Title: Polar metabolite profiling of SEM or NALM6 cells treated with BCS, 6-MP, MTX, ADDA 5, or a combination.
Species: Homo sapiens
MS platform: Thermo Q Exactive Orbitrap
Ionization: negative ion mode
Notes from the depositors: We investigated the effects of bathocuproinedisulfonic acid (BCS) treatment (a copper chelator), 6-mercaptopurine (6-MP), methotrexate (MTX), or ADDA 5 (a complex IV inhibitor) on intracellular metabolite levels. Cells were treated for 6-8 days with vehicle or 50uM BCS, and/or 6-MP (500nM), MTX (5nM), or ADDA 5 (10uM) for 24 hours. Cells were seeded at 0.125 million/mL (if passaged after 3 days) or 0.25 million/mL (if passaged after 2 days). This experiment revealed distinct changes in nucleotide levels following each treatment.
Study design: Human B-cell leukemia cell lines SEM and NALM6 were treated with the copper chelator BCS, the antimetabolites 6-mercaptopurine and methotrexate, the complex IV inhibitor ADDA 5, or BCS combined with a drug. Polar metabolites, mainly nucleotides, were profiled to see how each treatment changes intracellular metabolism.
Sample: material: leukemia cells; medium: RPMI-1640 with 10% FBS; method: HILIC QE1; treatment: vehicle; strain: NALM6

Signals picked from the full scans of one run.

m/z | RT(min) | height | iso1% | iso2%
107.062 | 2.29 | 2.8e7 | - | -
135.057 | 2.32 | 7.1e8 | 8 | -
121.041 | 2.32 | 8.9e7 | 6 | -
165.067 | 2.32 | 5.5e7 | 9 | -
149.036 | 2.32 | 5.3e7 | 7 | -
151.051 | 2.32 | 2.8e7 | - | -
515.982 | 2.32 | 2.4e7 | 22 | 7
475.112 | 2.32 | 1.6e7 | 24 | 5
364.062 | 2.32 | 1.3e7 | - | -
334.051 | 2.32 | 1.1e7 | 15 | 4
237.052 | 2.40 | 5.5e7 | 11 | -
161.036 | 2.40 | 2.7e7 | - | -
515.982 | 2.40 | 1.8e7 | 22 | 8
277.029 | 2.40 | 1.8e7 | 15 | 4
236.003 | 2.40 | 1.6e7 | 12 | 6
518.052 | 2.40 | 1.5e7 | 24 | 3
126.996 | 2.40 | 9.6e6 | - | -
155.986 | 2.43 | 4.8e7 | 7 | 32
192.013 | 2.43 | 2.3e7 | - | -
141.983 | 2.43 | 1.2e7 | - | -
364.062 | 2.46 | 3.4e7 | - | -
381.982 | 2.56 | 1.5e8 | 15 | 8
364.062 | 2.56 | 4.7e7 | 15 | 4
237.052 | 2.56 | 1.6e7 | - | -
182.987 | 2.64 | 6.6e7 | - | -
397.948 | 2.67 | 1.7e7 | 16 | 12
170.002 | 2.67 | 1.0e7 | 8 | 32
458.910 | 2.80 | 1.9e7 | - | -
458.910 | 2.94 | 5.4e7 | 16 | 16
274.985 | 2.94 | 1.1e7 | - | -
142.963 | 2.99 | 2.0e7 | - | -
426.938 | 3.02 | 3.3e8 | 17 | 12
365.975 | 3.02 | 7.2e7 | - | -
292.965 | 3.02 | 2.7e7 | - | -
338.958 | 3.02 | 2.4e7 | - | -
381.971 | 3.02 | 2.0e7 | - | -
94.981 | 3.02 | 1.6e7 | - | -
274.985 | 3.02 | 1.2e7 | - | -
197.987 | 3.10 | 1.9e8 | 7 | 4
184.961 | 3.10 | 8.8e7 | - | -
154.963 | 3.10 | 6.9e7 | 7 | 9
228.951 | 3.10 | 3.4e7 | - | -
126.968 | 3.10 | 2.9e7 | - | -
245.972 | 3.10 | 2.7e7 | 8 | -
123.009 | 3.10 | 2.2e7 | - | -
135.057 | 3.10 | 1.6e7 | - | -
136.004 | 3.10 | 1.5e7 | - | -
153.067 | 3.10 | 1.3e7 | - | -
114.968 | 3.10 | 1.2e7 | - | -
170.958 | 3.10 | 1.2e7 | - | -
124.994 | 3.10 | 1.2e7 | - | -
123.057 | 3.10 | 1.0e7 | - | -
123.999 | 3.10 | 1.0e7 | - | -
394.966 | 3.12 | 1.2e9 | 16 | 8
257.982 | 3.12 | 9.6e8 | 14 | 12
426.938 | 3.12 | 5.2e8 | 17 | 12
365.975 | 3.12 | 8.9e7 | - | -
292.965 | 3.12 | 5.2e7 | - | -
338.958 | 3.12 | 4.1e7 | - | -
274.985 | 3.12 | 2.2e7 | 17 | -
273.977 | 3.12 | 1.8e7 | - | -
229.959 | 3.12 | 1.2e7 | - | -
306.986 | 3.12 | 2.8e8 | 12 | 8
153.997 | 3.12 | 2.5e8 | - | -
229.987 | 3.12 | 5.7e7 | - | -
350.976 | 3.12 | 5.4e7 | - | -
790.939 | 3.12 | 4.2e7 | 35 | 19
381.971 | 3.12 | 4.1e7 | - | -
276.988 | 3.12 | 1.6e7 | - | -
260.993 | 3.12 | 1.5e7 | - | -
410.961 | 3.12 | 1.4e7 | - | -
213.982 | 3.12 | 1.0e7 | - | -
259.985 | 3.18 | 8.1e7 | - | -
259.978 | 3.18 | 6.4e7 | - | -
394.966 | 3.20 | 3.7e8 | 17 | 8
426.938 | 3.20 | 8.4e7 | - | -
350.976 | 3.20 | 2.2e7 | - | -
260.992 | 3.23 | 9.5e7 | 11 | 7
292.965 | 3.23 | 3.2e7 | 10 | 12
169.992 | 3.26 | 1.1e8 | - | -
274.986 | 3.26 | 1.6e7 | - | -
138.986 | 3.28 | 3.2e8 | - | -
153.997 | 3.28 | 2.8e8 | 6 | 4
110.991 | 3.28 | 1.5e8 | 5 | 5
790.939 | 3.28 | 1.4e8 | 34 | 20
229.987 | 3.28 | 1.3e8 | 12 | 17
152.989 | 3.28 | 1.1e8 | - | -
350.976 | 3.28 | 1.0e8 | 15 | 8
275.980 | 3.28 | 5.3e7 | - | -
122.991 | 3.28 | 4.9e7 | - | -
273.977 | 3.28 | 4.7e7 | - | -
303.975 | 3.28 | 4.0e7 | 13 | 8
232.974 | 3.28 | 3.3e7 | - | -
168.984 | 3.28 | 3.2e7 | 8 | -
365.975 | 3.28 | 3.0e7 | 9 | 7
228.951 | 3.28 | 2.7e7 | - | -
138.020 | 3.28 | 2.4e7 | 8 | -
276.988 | 3.28 | 2.1e7 | 4 | 8
410.961 | 3.28 | 2.1e7 | 15 | 10
107.991 | 3.28 | 1.8e7 | - | -
261.981 | 3.28 | 1.8e7 | - | -
233.982 | 3.28 | 1.8e7 | 10 | 10
338.958 | 3.28 | 1.7e7 | 17 | 15
381.971 | 3.28 | 1.7e7 | 16 | 9
242.982 | 3.28 | 1.6e7 | 6 | -
245.982 | 3.28 | 1.5e7 | 9 | 11
245.972 | 3.28 | 1.4e7 | 10 | 12
140.982 | 3.28 | 1.4e7 | - | -
458.910 | 3.28 | 1.4e7 | 15 | 16
319.970 | 3.28 | 1.3e7 | - | -
227.005 | 3.28 | 1.2e7 | 13 | -
213.992 | 3.28 | 1.1e7 | - | -
82.996 | 3.28 | 1.0e7 | - | -
257.982 | 3.30 | 2.4e9 | 13 | 11
394.966 | 3.30 | 1.5e9 | 16 | 8
306.986 | 3.30 | 4.3e8 | 11 | 8
426.938 | 3.30 | 2.3e8 | 15 | 13
641.945 | 3.38 | 1.0e7 | - | -
394.965 | 3.39 | 1.0e9 | 16 | 8
426.937 | 3.39 | 1.0e8 | 17 | 13
275.980 | 3.39 | 3.1e7 | - | -
365.975 | 3.39 | 1.4e7 | - | -
410.961 | 3.39 | 1.2e7 | - | -
260.992 | 3.42 | 2.0e8 | 12 | 8
138.020 | 3.42 | 3.7e7 | - | -
292.965 | 3.42 | 3.2e7 | 10 | 10
306.986 | 3.44 | 6.7e8 | 12 | 8
259.984 | 3.44 | 3.3e8 | - | -
426.938 | 3.44 | 1.9e8 | 15 | 12
229.987 | 3.44 | 1.8e8 | 13 | 8
350.976 | 3.44 | 1.7e8 | 14 | -
184.961 | 3.44 | 4.9e7 | 8 | -
276.988 | 3.44 | 3.6e7 | - | -
260.981 | 3.44 | 3.3e7 | - | -
245.972 | 3.44 | 2.4e7 | 11 | 7
257.968 | 3.44 | 2.3e7 | - | -
410.961 | 3.44 | 2.1e7 | 15 | -
261.981 | 3.44 | 2.1e7 | - | -
245.982 | 3.44 | 2.1e7 | - | -
155.993 | 3.44 | 1.8e7 | - | -
242.982 | 3.44 | 1.6e7 | - | -
338.958 | 3.44 | 1.6e7 | 17 | 11
394.939 | 3.44 | 1.5e7 | - | -
381.970 | 3.44 | 1.3e7 | 17 | -
257.993 | 3.44 | 1.3e7 | - | -
319.970 | 3.44 | 1.2e7 | 21 | -
124.994 | 3.44 | 1.1e7 | - | -
230.982 | 3.44 | 1.1e7 | - | -
196.979 | 3.47 | 4.0e7 | 16 | -
228.951 | 3.47 | 2.0e7 | - | -
232.974 | 3.49 | 4.0e7 | - | -
154.963 | 3.49 | 3.1e7 | - | -
139.989 | 3.49 | 2.7e7 | - | -
233.982 | 3.49 | 2.6e7 | - | -
231.990 | 3.49 | 2.5e7 | 16 | -
245.982 | 3.49 | 2.1e7 | - | -
230.990 | 3.49 | 1.9e7 | - | -
231.983 | 3.49 | 1.8e7 | - | -
257.993 | 3.49 | 1.5e7 | - | -
142.963 | 3.49 | 1.5e7 | - | -
126.968 | 3.49 | 1.4e7 | - | -
123.009 | 3.49 | 1.1e7 | - | -
260.991 | 3.52 | 1.1e8 | 9 | 6
245.972 | 3.52 | 1.8e7 | - | -
292.965 | 3.52 | 1.6e7 | - | -
641.945 | 3.54 | 1.4e7 | - | -
129.019 | 3.55 | 1.5e7 | - | -
257.982 | 3.57 | 3.2e9 | 14 | 11
350.976 | 3.57 | 1.3e8 | - | -
273.977 | 3.57 | 6.6e7 | - | -
232.974 | 3.57 | 4.3e7 | - | -
233.982 | 3.57 | 3.0e7 | 13 | -
245.982 | 3.57 | 2.0e7 | - | -
227.005 | 3.57 | 1.9e7 | 14 | -
228.013 | 3.57 | 1.4e7 | - | -
352.971 | 3.57 | 1.3e7 | - | -
244.974 | 3.57 | 1.2e7 | - | -
258.985 | 3.65 | 5.4e8 | - | -
229.987 | 3.65 | 2.2e8 | 12 | 17
110.991 | 3.65 | 1.8e8 | - | -
350.976 | 3.65 | 1.7e8 | - | -
152.989 | 3.65 | 1.4e8 | - | -
275.980 | 3.65 | 7.9e7 | - | -
273.977 | 3.65 | 7.5e7 | - | -
303.975 | 3.65 | 6.2e7 | 10 | -
232.974 | 3.65 | 5.4e7 | - | -
196.979 | 3.65 | 3.8e7 | - | -
260.981 | 3.65 | 3.8e7 | - | -
233.982 | 3.65 | 3.4e7 | - | -
260.988 | 3.65 | 3.0e7 | 4 | -
257.968 | 3.65 | 2.9e7 | - | -
227.005 | 3.65 | 2.2e7 | - | -
242.982 | 3.65 | 2.2e7 | - | -
257.971 | 3.65 | 2.1e7 | - | -
228.013 | 3.65 | 1.8e7 | - | -
258.000 | 3.65 | 1.4e7 | - | -
230.982 | 3.65 | 1.1e7 | - | -
153.997 | 3.71 | 5.1e8 | 7 | 5
123.999 | 3.71 | 1.2e7 | - | -
394.966 | 3.73 | 2.4e9 | 17 | 8
